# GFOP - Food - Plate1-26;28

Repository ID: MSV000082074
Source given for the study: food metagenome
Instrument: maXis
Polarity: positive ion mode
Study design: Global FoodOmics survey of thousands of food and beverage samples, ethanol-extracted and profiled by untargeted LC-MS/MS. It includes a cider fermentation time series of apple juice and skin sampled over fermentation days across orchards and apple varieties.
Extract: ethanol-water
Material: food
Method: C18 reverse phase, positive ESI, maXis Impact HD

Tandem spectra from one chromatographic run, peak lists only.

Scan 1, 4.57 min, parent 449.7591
#m/z,int
229.1463,100
340.1512,88
226.1110,68
425.2365,37
86.0946,24
130.0446,22
342.1710,20
312.1556,20
408.2106,19
120.0773,18
211.1373,18
243.1018,17
198.1172,17
183.1451,16

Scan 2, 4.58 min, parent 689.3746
#m/z,int
213.1164,100
229.1460,45
197.1194,19
214.1175,17
338.1266,15
169.1273,14
116.0686,13
209.0851,11
541.2838,11
437.1965,10
473.2478,10
478.2451,10
689.3763,10
409.1900,10

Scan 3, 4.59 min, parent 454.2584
#m/z,int
229.1412,100
340.1418,76
226.1055,53
425.2255,26
70.0618,21
86.0917,18
243.0952,17
339.1841,17
183.1386,17
341.1439,15
211.1321,14
230.1445,13
408.2025,13
198.1118,12

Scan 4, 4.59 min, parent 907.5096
#m/z,int
907.5093,100
679.3747,67
566.2974,60
453.2199,41
680.3774,26
538.3038,21
567.3000,17
230.0998,14
340.1423,12
651.3818,12
454.2213,11
662.3499,8
425.2263,8
549.2728,7

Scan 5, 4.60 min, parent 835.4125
#m/z,int
292.1127,100
136.0677,73
229.1414,71
835.4126,63
421.1479,60
181.0870,52
624.8400,35
169.1238,25
625.3414,25
197.1165,24
275.0869,21
422.1510,18
293.1145,17
258.0927,15

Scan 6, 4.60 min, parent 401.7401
#m/z,int
251.1356,100
364.2136,41
229.1408,39
223.1426,34
166.0513,34
234.1102,31
110.0647,30
376.1760,29
261.1191,15
178.1228,14
70.0614,14
252.1376,14
279.1272,12
233.1262,11

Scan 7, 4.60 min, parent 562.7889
#m/z,int
245.1001,100
171.1394,62
199.1328,42
342.1619,30
455.2379,29
229.1401,25
263.1236,22
217.1186,18
136.0688,17
120.0748,16
197.1172,15
246.1028,15
169.1255,15
427.2471,14

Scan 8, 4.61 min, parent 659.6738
#m/z,int
199.1284,100
171.1358,81
471.2926,70
226.1374,60
583.2792,44
129.0921,28
455.2299,24
342.1548,24
325.1985,21
245.1098,21
627.3706,20
227.0847,20
472.2943,19
217.1172,17

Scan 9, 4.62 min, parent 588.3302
#m/z,int
245.1091,100
217.1164,61
358.1847,52
588.3298,52
211.1277,51
183.1349,49
324.2031,29
471.2602,28
441.2731,27
120.0713,22
231.1522,20
246.1122,17
443.2685,14
359.1876,13

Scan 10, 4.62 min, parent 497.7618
#m/z,int
229.1368,100
340.1354,97
226.1008,80
342.1549,78
171.1356,77
199.1281,69
455.2303,52
173.1150,51
116.0616,49
120.0713,41
453.2101,40
245.1095,38
227.0848,37
217.1165,32

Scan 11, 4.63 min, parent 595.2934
#m/z,int
188.0564,100
251.1306,97
223.1383,74
211.1275,69
461.2518,66
205.0809,65
292.1064,58
183.1351,51
110.0624,38
421.2484,35
159.0784,29
402.1470,23
462.2544,22
308.1718,21

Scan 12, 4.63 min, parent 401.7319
#m/z,int
251.1308,100
364.2067,46
166.0482,46
229.1370,34
110.0622,34
234.1045,30
223.1371,30
376.1704,23
252.1316,20
233.1225,19
70.0610,14
230.1369,13
178.1208,12
279.1214,10

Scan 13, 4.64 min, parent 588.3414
#m/z,int
245.1140,100
217.1207,64
183.1384,55
211.1317,53
358.1915,46
588.3414,44
324.2094,27
471.2693,25
120.0736,25
441.2816,23
231.1568,21
246.1170,17
86.0919,15
443.2765,12

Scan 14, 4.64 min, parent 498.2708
#m/z,int
171.1388,100
342.1612,98
199.1320,81
116.0637,75
120.0735,61
455.2385,58
245.1139,53
226.1053,52
217.1205,45
340.1428,37
227.0903,37
229.1408,35
427.2454,34
195.1013,33

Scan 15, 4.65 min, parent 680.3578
#m/z,int
229.1410,100
339.1463,38
311.1530,37
230.1443,14
86.0918,13
452.2242,10
340.1488,7
424.2310,7
312.1560,6
226.0689,6
294.1276,5
342.2183,5
453.2266,3

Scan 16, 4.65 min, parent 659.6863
#m/z,int
199.1322,100
171.1389,71
471.3013,61
245.1004,61
226.1409,58
583.2899,50
129.0947,28
342.1610,27
455.2375,26
227.0892,20
397.2212,18
325.2044,18
472.3044,18
584.2926,17

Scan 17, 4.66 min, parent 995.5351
#m/z,int
698.3464,100
995.5341,48
699.3494,42
583.2896,24
880.4783,24
752.4265,15
455.2387,14
766.4014,13
881.4806,11
653.3232,10
342.1612,9
700.3519,9
566.2955,9
797.4100,8

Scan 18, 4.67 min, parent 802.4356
#m/z,int
230.1056,100
471.3139,58
296.1870,58
331.1502,55
197.1217,38
583.3055,34
226.1478,27
395.2527,26
549.3045,24
119.0776,22
455.2503,19
397.2317,19
725.3958,19
169.1277,19

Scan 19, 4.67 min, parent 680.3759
#m/z,int
229.1468,100
311.1609,36
339.1549,35
86.0940,14
230.1500,14
452.2350,8
340.1580,7
312.1641,6
294.1349,6
226.0743,5
424.2409,5
342.2271,4
70.0642,2
453.2387,2

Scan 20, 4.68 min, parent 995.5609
#m/z,int
698.3644,100
995.5605,57
699.3672,41
766.4203,34
583.3047,25
653.3409,24
880.5003,23
566.3112,22
453.2314,22
455.2503,15
340.1503,15
752.4464,14
794.4521,14
748.4109,14

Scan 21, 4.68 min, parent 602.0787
#m/z,int
471.3132,100
226.1479,97
230.1061,65
129.0981,60
583.3046,53
197.1213,52
245.1206,44
169.1276,44
217.1267,43
120.0769,42
331.1500,39
296.1860,37
455.2500,34
325.2129,33

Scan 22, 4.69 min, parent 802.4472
#m/z,int
230.1091,100
471.3208,61
296.1913,60
331.1552,53
197.1248,38
583.3137,35
226.1506,31
549.3131,25
395.2581,25
119.0792,24
169.1305,20
455.2579,20
397.2378,19
227.0986,18

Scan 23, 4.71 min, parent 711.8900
#m/z,int
698.3738,100
583.3130,75
230.1093,73
699.3787,50
331.1552,49
455.2563,47
296.1914,47
227.0981,46
342.1746,41
226.1150,39
116.0684,37
626.3391,36
197.1243,32
707.3954,31

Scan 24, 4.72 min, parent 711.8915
#m/z,int
698.3762,100
230.1095,90
583.3151,86
296.1923,68
227.0989,54
342.1750,53
455.2573,52
331.1560,51
226.1145,50
699.3796,49
197.1254,42
116.0686,39
626.3416,34
707.3969,32

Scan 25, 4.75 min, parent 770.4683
#m/z,int
473.2682,100
474.2711,34
376.2166,14
770.4683,9
199.1403,9
572.3344,7
475.2736,5
245.1239,4
342.1750,4
360.1854,4
279.1653,4
171.1459,3
377.2196,3
395.2586,3

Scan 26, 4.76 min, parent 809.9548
#m/z,int
809.9553,100
258.1036,98
169.1307,98
681.4077,90
230.1095,86
342.2332,79
197.1254,78
681.9087,77
801.4504,63
800.9506,58
437.1979,48
240.0935,46
801.9526,39
682.4097,38

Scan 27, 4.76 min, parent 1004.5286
#m/z,int
491.2421,100
735.3586,84
1004.5278,64
736.3621,36
326.1659,35
806.3953,27
492.2445,24
227.0983,24
514.2935,17
570.2822,17
471.2169,16
839.4504,15
807.3981,13
245.1247,12

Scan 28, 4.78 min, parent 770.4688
#m/z,int
473.2684,100
474.2715,30
376.2170,12
199.1406,8
770.4685,7
572.3350,6
475.2740,4
245.1242,4
342.1753,3
279.1657,3
360.1860,3
171.1462,3
377.2199,3
395.2587,3

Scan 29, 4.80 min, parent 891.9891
#m/z,int
891.9890,100
292.1244,95
421.1655,70
136.0731,52
342.2331,43
181.0940,38
681.4077,32
681.9094,27
197.1247,21
730.3661,19
169.1305,19
293.1277,16
211.1407,16
422.1671,15

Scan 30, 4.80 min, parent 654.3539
#m/z,int
227.0993,100
573.3409,75
226.1528,51
199.1062,48
471.3207,43
541.2899,39
245.1232,34
326.1655,32
217.1288,30
523.2827,30
183.1457,26
583.3091,26
502.3094,26
166.0845,24

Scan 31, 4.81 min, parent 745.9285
#m/z,int
229.1508,100
169.1307,77
437.1958,69
338.1289,59
409.2014,47
197.1245,21
624.8653,18
438.1996,16
550.2784,16
686.3848,13
183.1464,13
230.1542,11
339.1305,9
625.3680,9

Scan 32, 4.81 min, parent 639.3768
#m/z,int
229.1502,100
136.0739,44
199.1764,38
227.1709,24
292.1229,23
342.1763,18
86.0953,17
421.1585,15
171.1465,15
169.1326,14
70.0651,14
181.0927,14
227.1007,13
230.1521,13

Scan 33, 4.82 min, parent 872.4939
#m/z,int
473.2686,100
474.2708,33
872.4996,22
471.3217,21
541.2880,20
840.4696,19
300.1868,17
840.9715,16
583.3167,14
342.1773,13
549.3112,13
836.4793,12
360.1870,11
226.1517,10

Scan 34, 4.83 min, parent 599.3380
#m/z,int
473.2685,100
230.1097,43
296.1919,36
376.2175,34
197.1253,33
474.2722,30
217.1295,26
245.1246,23
331.1562,21
169.1303,19
279.1653,18
298.1713,16
120.0786,16
119.0796,15

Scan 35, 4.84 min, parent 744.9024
#m/z,int
229.1508,100
169.1306,81
437.1971,69
338.1296,58
409.2028,46
197.1254,19
438.1997,16
230.1533,15
410.2066,14
624.8676,14
550.2792,13
686.3883,10
625.3662,10
170.1336,9

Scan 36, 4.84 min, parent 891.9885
#m/z,int
292.1238,100
891.9869,74
136.0732,74
421.1657,74
342.2339,43
181.0939,41
681.4083,35
197.1254,26
169.1307,26
681.9095,25
275.0969,19
183.1460,18
211.1408,18
730.3667,16

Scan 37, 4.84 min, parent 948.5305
#m/z,int
948.5313,100
292.1251,65
229.1504,64
939.5247,62
647.3311,59
136.0733,45
227.1721,45
421.1656,37
199.1777,34
518.2865,33
258.1042,28
940.5315,27
624.8672,24
882.5117,19

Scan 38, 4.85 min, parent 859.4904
#m/z,int
859.4897,100
258.1039,53
730.9409,44
230.1097,44
169.1307,44
731.4432,41
850.9862,40
850.4851,37
197.1253,33
441.3003,29
437.1976,28
615.8616,24
231.1665,24
851.4866,24

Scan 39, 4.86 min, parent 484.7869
#m/z,int
397.2386,100
298.1708,85
199.1039,40
296.1925,37
197.1245,32
398.2426,26
169.1305,20
171.1097,20
280.1624,20
70.0652,20
120.0781,19
369.2430,18
395.2582,18
132.1005,17

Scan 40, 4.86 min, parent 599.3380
#m/z,int
473.2704,100
245.1258,52
217.1301,46
376.2176,45
197.1257,39
230.1096,38
296.1926,38
474.2722,29
120.0789,25
331.1559,24
279.1667,24
169.1328,20
183.1464,16
358.2054,15

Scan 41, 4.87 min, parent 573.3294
#m/z,int
169.1307,100
231.1669,66
230.1103,59
258.1039,56
197.1254,54
212.0989,45
510.7968,43
86.0950,42
240.0944,41
195.0738,31
213.0845,30
338.1304,29
437.1991,26
183.1468,26

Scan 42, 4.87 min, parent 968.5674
#m/z,int
473.2689,100
968.5677,34
496.3054,32
474.2719,28
397.2390,24
298.1721,9
497.3079,9
572.3354,6
398.2424,5
468.3111,5
475.2747,5
376.2183,4
296.1917,4
478.2960,4

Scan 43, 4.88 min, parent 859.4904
#m/z,int
859.4896,100
258.1044,70
169.1308,59
230.1094,59
730.9409,49
731.4432,46
197.1253,45
850.9871,39
441.3001,38
850.4860,37
437.1973,34
231.1659,33
240.0934,31
615.8619,29

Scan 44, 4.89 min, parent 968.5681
#m/z,int
473.2688,100
968.5679,32
496.3067,31
474.2720,28
397.2388,22
497.3084,10
298.1728,9
572.3366,5
398.2419,5
468.3103,4
197.1253,4
475.2741,4
593.3577,4
376.2181,4

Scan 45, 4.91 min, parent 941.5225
#m/z,int
941.5220,100
292.1244,62
421.1655,51
136.0734,32
441.3006,23
730.9417,20
181.0941,20
730.3653,17
731.4431,16
825.9406,13
826.4417,13
422.1680,12
617.2837,12
882.9845,11

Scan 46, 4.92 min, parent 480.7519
#m/z,int
136.0732,100
257.1816,54
181.0952,37
292.1260,24
169.1306,15
457.7216,14
86.0955,13
137.0779,11
70.0661,11
421.1663,11
199.1747,9
147.0425,9
160.1309,8
458.2277,8

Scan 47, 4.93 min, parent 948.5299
#m/z,int
948.5319,100
405.2058,80
230.1104,65
136.0734,62
258.1031,59
342.2331,59
534.2504,56
292.1236,47
249.1553,38
421.1682,38
277.1492,37
681.4105,36
169.1308,31
101.0681,29

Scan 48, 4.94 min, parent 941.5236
#m/z,int
941.5231,100
292.1251,90
421.1659,70
136.0735,49
441.3011,33
181.0947,30
730.9436,24
730.3685,20
731.4445,19
231.1671,18
169.1309,16
197.1258,16
422.1696,16
211.1411,16

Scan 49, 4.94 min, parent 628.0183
#m/z,int
136.0740,100
292.1247,69
181.0940,58
421.1661,35
231.1667,31
169.1308,28
86.0954,24
197.1261,17
293.1273,14
275.0979,14
183.1456,12
70.0649,12
118.0845,10
422.1681,10

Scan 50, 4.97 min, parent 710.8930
#m/z,int
227.0993,100
686.4269,60
491.2441,45
326.1669,41
199.1050,36
687.4279,26
265.1511,26
615.3893,19
392.2419,19
166.0837,18
578.8221,15
492.2479,13
473.2680,12
228.1026,12

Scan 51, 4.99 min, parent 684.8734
#m/z,int
199.1411,100
583.3159,70
171.1465,60
227.0990,56
455.2586,38
150.0560,32
342.1763,32
199.1048,29
584.3191,28
263.1382,27
489.2299,26
86.0957,19
245.1250,18
298.2076,18

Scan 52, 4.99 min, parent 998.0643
#m/z,int
998.0640,100
405.2072,50
534.2483,48
258.1045,32
441.3008,28
249.1563,22
730.9418,17
277.1505,17
843.4482,16
535.2515,14
882.4830,13
730.3676,13
731.4446,13
882.9841,13

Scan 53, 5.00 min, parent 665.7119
#m/z,int
136.0734,100
249.1563,97
231.1663,97
405.2088,70
258.1048,62
277.1504,54
86.0952,50
169.1311,47
534.2484,46
292.1247,40
197.1262,38
183.1470,35
101.0701,31
230.1096,31

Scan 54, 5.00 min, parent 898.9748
#m/z,int
725.4091,100
489.2312,76
583.3160,73
227.0992,52
726.4125,41
707.3990,39
626.3422,37
296.1924,32
331.1567,32
340.1822,31
230.1098,30
395.2597,25
584.3185,24
455.2595,19

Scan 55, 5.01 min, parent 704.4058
#m/z,int
473.2688,100
474.2733,31
376.2185,26
541.2913,23
211.1401,14
217.1310,13
183.1463,12
279.1659,11
440.2456,10
245.1254,10
342.1750,9
441.3042,8
120.0798,8
312.1850,7

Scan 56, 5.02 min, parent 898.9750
#m/z,int
725.4093,100
489.2308,83
583.3156,83
227.0993,65
726.4122,43
707.3989,42
296.1925,41
626.3425,39
230.1101,39
331.1565,37
340.1820,37
584.3195,29
395.2603,28
455.2595,23

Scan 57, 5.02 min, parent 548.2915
#m/z,int
136.0739,100
182.0789,89
165.0516,85
339.1973,70
541.2721,64
410.2333,54
120.0795,45
470.2364,43
86.0952,40
342.1805,36
183.1463,32
347.1665,22
542.2754,22
229.0979,21

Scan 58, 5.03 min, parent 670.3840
#m/z,int
136.0734,100
199.1771,85
227.1722,72
292.1245,66
183.1464,45
647.3298,45
421.1654,41
169.1317,34
86.0956,34
211.1410,32
342.2342,31
181.0943,30
258.1042,28
132.1004,24

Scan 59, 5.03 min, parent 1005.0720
#m/z,int
1005.0724,100
647.3314,63
227.1719,36
421.1663,36
292.1251,36
342.2342,35
518.2902,25
136.0732,23
648.3347,21
390.2336,19
199.1780,19
534.2490,18
258.1041,18
681.4100,15

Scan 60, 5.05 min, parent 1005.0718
#m/z,int
1005.0705,100
647.3308,69
292.1250,47
342.2343,47
227.1709,45
421.1652,41
136.0740,29
199.1776,25
518.2899,24
648.3358,24
258.1046,23
390.2324,20
534.2499,20
681.4083,17

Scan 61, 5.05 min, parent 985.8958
#m/z,int
228.1305,100
200.1361,67
341.2132,61
840.4702,50
840.9708,42
471.3228,35
985.8939,28
583.3163,28
541.2894,27
841.4702,26
935.5435,21
872.4937,19
872.8312,15
296.1929,15

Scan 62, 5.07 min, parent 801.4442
#m/z,int
437.1972,100
169.1311,90
338.1299,76
409.2019,67
342.2338,65
183.1464,36
211.1412,32
550.2794,27
438.2010,25
197.1253,22
410.2056,16
339.1322,15
681.4080,14
343.2381,13

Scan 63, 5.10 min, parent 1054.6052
#m/z,int
1054.6053,100
647.3309,44
441.3011,21
292.1247,21
421.1662,21
227.1720,21
518.2905,16
648.3341,16
136.0734,14
956.5319,12
534.2483,11
390.2331,11
199.1776,11
939.5247,11

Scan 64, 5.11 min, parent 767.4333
#m/z,int
227.0991,100
491.2429,61
326.1658,49
199.1045,34
265.1505,24
728.4715,24
448.7819,22
492.2457,17
635.3615,14
635.8628,13
298.1727,12
228.1019,12
166.0834,12
449.2843,12

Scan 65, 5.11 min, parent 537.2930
#m/z,int
136.0731,100
199.1771,39
86.0951,34
181.0935,25
292.1259,20
227.1721,19
169.1315,15
137.0765,13
70.0645,10
249.1553,10
197.1275,8
514.2701,8
390.2336,7
102.0529,7

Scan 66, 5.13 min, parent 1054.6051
#m/z,int
1054.6062,100
647.3311,60
292.1248,34
227.1720,32
421.1663,31
441.3011,30
518.2893,24
648.3350,23
136.0733,21
199.1774,18
534.2479,17
258.1044,16
390.2336,16
956.5310,14

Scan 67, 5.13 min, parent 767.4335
#m/z,int
227.0985,100
491.2433,54
326.1671,46
199.1049,31
728.4733,23
265.1502,20
448.7824,19
492.2466,16
471.2169,15
228.1017,13
449.2855,12
635.3620,11
166.0835,11
729.4756,11

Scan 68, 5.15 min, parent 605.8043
#m/z,int
339.1982,100
219.0758,82
182.0787,73
136.0736,71
165.0516,71
410.2360,69
171.0731,62
183.1462,52
86.0954,48
211.1404,43
120.0787,42
295.1605,37
347.1691,36
557.2997,29

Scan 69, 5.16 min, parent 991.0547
#m/z,int
840.9734,100
296.1922,91
840.4683,90
541.2921,61
369.2072,54
341.2138,53
395.2584,52
471.3219,51
841.4724,51
616.8272,50
780.4171,48
560.2861,43
183.1463,42
197.1246,41

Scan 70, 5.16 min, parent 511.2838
#m/z,int
219.1459,100
120.0782,58
247.1401,42
171.1458,14
265.1496,13
72.0808,10
199.1409,9
220.1512,8
166.0824,8
248.1405,7
121.0834,5
346.2156,5
86.0937,4
266.1537,4

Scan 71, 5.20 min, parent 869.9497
#m/z,int
869.9521,100
862.9539,10
861.4487,8
863.9680,7
863.4536,7
864.4597,5
820.9174,5
750.4086,4
861.9540,4
864.9639,4
741.3683,4
183.1476,4
853.9537,3
820.4110,3

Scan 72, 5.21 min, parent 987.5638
#m/z,int
698.3761,100
583.3158,94
699.3796,45
228.1317,31
342.1760,31
584.3177,28
455.2574,27
226.1161,27
227.0988,27
341.2126,21
541.2920,20
935.5446,19
472.2846,15
244.1261,15

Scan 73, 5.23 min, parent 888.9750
#m/z,int
227.0995,100
491.2431,81
326.1678,74
199.1048,34
735.3605,31
492.2445,28
265.1524,26
471.2182,24
806.4037,23
245.1257,17
473.2670,15
228.1043,14
570.2878,14
217.1288,13

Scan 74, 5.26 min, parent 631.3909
#m/z,int
473.2692,100
492.3114,95
199.1411,70
393.2446,70
171.1467,45
294.1777,38
376.2197,30
295.1827,30
474.2710,28
493.3156,27
296.1922,25
464.3153,22
394.2501,21
197.1261,21

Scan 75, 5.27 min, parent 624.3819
#m/z,int
622.0202,100
539.9986,10
558.0101,4
477.9824,3

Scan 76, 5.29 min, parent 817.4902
#m/z,int
473.2696,100
474.2732,32
376.2192,16
541.2929,9
279.1654,7
245.1251,7
342.1749,6
767.4572,6
217.1304,6
440.2454,5
312.1859,5
523.2814,5
360.1874,5
120.0794,4

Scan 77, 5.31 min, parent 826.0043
#m/z,int
473.2699,100
474.2733,26
376.2173,17
541.2942,8
767.4504,7
715.3947,6
199.1758,6
183.1466,5
342.1748,5
440.2440,5
475.2743,5
217.1303,4
245.1249,4
227.1741,4

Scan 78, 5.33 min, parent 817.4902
#m/z,int
473.2693,100
474.2722,32
376.2173,14
541.2887,10
475.2781,9
767.4580,8
227.1721,7
245.1265,7
342.1783,7
440.2440,6
312.1862,5
737.4145,5
294.1784,5
279.1656,5

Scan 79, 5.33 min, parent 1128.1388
#m/z,int
261.1570,100
1128.1399,97
794.3992,77
374.2386,77
441.3028,50
840.9727,50
840.4650,38
583.3196,36
489.2296,30
471.3236,29
204.0821,28
665.3555,28
296.1912,27
537.3045,26

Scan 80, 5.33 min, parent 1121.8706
#m/z,int
840.9728,100
340.1573,88
840.4691,84
541.2918,72
841.4744,72
296.1940,65
471.3232,61
613.3268,55
453.2404,52
1038.6006,45
875.4542,43
197.1256,42
935.5449,41
583.3190,39

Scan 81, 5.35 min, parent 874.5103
#m/z,int
473.2692,100
474.2739,28
376.2186,14
228.1311,9
200.1374,8
541.2897,6
475.2743,5
342.1771,5
341.2126,5
245.1252,4
572.3387,4
195.1091,4
377.2231,3
836.4822,3

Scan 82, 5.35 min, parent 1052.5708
#m/z,int
491.2437,100
227.0991,77
735.3638,65
326.1669,56
806.3919,44
492.2477,28
807.4017,23
736.3643,20
471.2149,18
199.1045,16
641.3273,14
570.2828,14
542.2616,9
298.1729,9

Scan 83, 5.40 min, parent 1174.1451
#m/z,int
489.2303,100
1071.5404,69
583.3155,39
1072.5417,36
490.2325,31
340.1821,27
227.1001,25
881.4942,21
1073.5437,19
541.2912,16
584.3219,14
617.2892,12
491.2339,12
228.1313,12

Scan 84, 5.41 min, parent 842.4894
#m/z,int
473.2697,100
474.2721,32
271.1604,17
376.2202,9
370.2289,9
475.2749,6
342.1776,5
272.1632,4
245.1233,4
572.3326,3
360.1877,3
377.2175,3
573.3378,2
279.1629,2

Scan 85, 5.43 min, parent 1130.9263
#m/z,int
489.2323,100
341.2151,57
583.3196,44
369.2075,36
227.0990,34
256.1255,33
183.1463,30
340.1814,29
490.2341,26
1130.9185,25
541.2893,20
1071.5439,20
780.4111,18
584.3195,16

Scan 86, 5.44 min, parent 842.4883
#m/z,int
473.2712,100
227.0996,32
474.2710,30
583.3132,25
489.2314,18
340.1582,18
341.2122,17
183.1466,17
780.4137,16
455.2520,14
199.1053,14
809.4111,14
616.8276,12
86.0950,11

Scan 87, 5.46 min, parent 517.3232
#m/z,int
464.2771,100
465.2789,37
339.2646,21
340.2686,8
148.0015,7
466.2812,7
321.2561,6
486.2561,6
126.0194,6
208.0607,6
211.1470,4
215.1743,4
243.2080,4
397.2705,4

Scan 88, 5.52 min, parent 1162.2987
#m/z,int
698.3792,100
583.3150,94
455.2584,34
699.3801,34
935.5472,30
541.2902,29
584.3187,26
244.1264,24
226.1161,24
875.4579,22
227.0999,21
340.1558,21
342.1740,17
296.1905,17

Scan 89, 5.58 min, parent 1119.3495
#m/z,int
489.2329,100
583.3165,73
227.0986,71
861.4323,43
340.1844,40
698.3749,39
1071.5419,36
340.1606,35
455.2594,32
197.1255,30
490.2378,30
584.3154,27
1072.5457,26
541.2896,26

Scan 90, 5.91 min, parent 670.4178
#m/z,int
622.0257,100
623.0249,23
171.1469,15
199.1398,14
455.2544,11
602.3286,9
211.1377,9
539.9986,9
624.0201,8
574.3295,7
231.1684,7
245.1236,6
120.0773,5
342.1777,5

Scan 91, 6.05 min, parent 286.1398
#m/z,int
201.0520,100
135.0431,22
143.0464,21
115.0516,19
171.0408,17
286.1389,16
173.0608,10
202.0528,9
112.0769,7
144.0486,5
159.0433,4
